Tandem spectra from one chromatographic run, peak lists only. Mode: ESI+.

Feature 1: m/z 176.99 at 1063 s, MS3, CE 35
+++, > 50 %:
149.0320
++, 10–50 %:
133.2033, 158.8813, 123.1069, 121.1196
+, ≤ 10 %:
130.7580

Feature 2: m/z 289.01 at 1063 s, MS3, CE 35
+++, > 50 %:
271.0972
++, 10–50 %:
243.0226, 253.2147, 145.0725, 260.8944, 252.4742, 206.7817, 217.1163, 171.1853, 116.8110, 168.9472
+, ≤ 10 %:
192.9962, 211.1840, 215.1785, 245.2468, 201.8503, 98.9901, 232.9255, 127.4066, 199.0714, 229.0161, 247.3272, 162.4452, 240.9970, 126.6772

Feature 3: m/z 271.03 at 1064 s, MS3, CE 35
+++, > 50 %:
253.2143
++, 10–50 %:
243.0974, 229.1622, 211.1357, 198.9146, 225.1004, 256.3087, 235.1948, 223.1003, 151.2445, 204.8809, 175.1376, 240.9116, 127.0231
+, ≤ 10 %:
197.2606, 215.0952, 189.1588, 217.1924, 144.9023, 227.1230, 171.1355, 181.2544, 187.1937, 184.9279, 139.0787, 118.7517, 169.1796, 99.0718, 213.1596

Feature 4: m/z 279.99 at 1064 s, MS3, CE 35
+++, > 50 %:
271.0574
++, 10–50 %:
198.9632
+, ≤ 10 %:
190.2580, 90.7770, 203.2519, 216.9652, 89.7174, 272.2372, 162.9857

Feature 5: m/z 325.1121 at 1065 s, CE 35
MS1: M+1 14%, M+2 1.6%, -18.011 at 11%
+++, > 50 %:
269.1751
++, 10–50 %:
289.9916, 268.2385, 307.8795, 270.2348
+, ≤ 10 %:
309.2365, 235.8959, 163.9218, 272.1838, 162.9224, 288.7281

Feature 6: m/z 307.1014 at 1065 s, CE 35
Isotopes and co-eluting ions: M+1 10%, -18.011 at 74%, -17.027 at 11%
+++, > 50 %:
289.0978
++, 10–50 %:
271.0212, 261.0657
+, ≤ 10 %:
246.9987, 145.0005, 163.0170, 242.9255, 229.1020, 279.1543, 253.0336, 241.1000, 198.9765, 277.1276, 258.8777, 126.8423, 116.8604

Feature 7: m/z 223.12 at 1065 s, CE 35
+++, > 50 %:
204.9237
++, 10–50 %:
176.9877, 162.8640, 186.9679
+, ≤ 10 %:
195.1144, 168.9382, 207.0810, 181.0298, 158.9697, 192.8927, 148.9928, 206.0829, 144.8279, 97.0075

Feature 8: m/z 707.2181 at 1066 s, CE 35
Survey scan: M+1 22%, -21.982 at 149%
+++, > 50 %:
365.1912
+, ≤ 10 %:
544.3647, 536.4905

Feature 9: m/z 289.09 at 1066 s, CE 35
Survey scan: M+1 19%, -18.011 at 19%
+++, > 50 %:
270.9876, 279.9725
++, 10–50 %:
253.0411, 144.8714, 126.8986, 207.9250
+, ≤ 10 %:
243.0480, 199.1655, 217.0822, 234.9418, 186.9542, 222.8557, 165.1556, 229.2060, 225.0567, 207.2564, 192.9242, 260.9644, 203.0674, 215.0863, 246.9034

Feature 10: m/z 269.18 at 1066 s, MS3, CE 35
+++, > 50 %:
213.1226
++, 10–50 %:
212.0407
+, ≤ 10 %:
253.1163

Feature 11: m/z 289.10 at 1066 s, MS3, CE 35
+++, > 50 %:
271.1357
++, 10–50 %:
261.1454, 243.1363, 199.0729, 259.1107, 233.0963, 201.2492, 126.9218, 195.2915, 168.8965, 253.2660, 215.2652
+, ≤ 10 %:
110.6822, 193.0710, 116.8636, 141.1605, 109.1634, 186.7875, 229.1194, 203.0734, 219.1096, 197.1947, 159.9995, 220.0454, 231.1890, 159.2599, 145.1007, 114.8658

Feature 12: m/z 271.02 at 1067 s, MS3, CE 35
+++, > 50 %:
253.1246, 181.0489
++, 10–50 %:
211.1310, 138.6486, 207.2312, 134.9884, 249.9477, 62.1392, 127.0493, 223.0233, 235.2725
+, ≤ 10 %:
125.1125

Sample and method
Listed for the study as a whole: food metagenome, blank sample
MS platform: LTQ-FT (Thermo Fisher Scientific)
Sample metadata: food: Lactic acid bacteria beverages; organism: food metagenome
Project: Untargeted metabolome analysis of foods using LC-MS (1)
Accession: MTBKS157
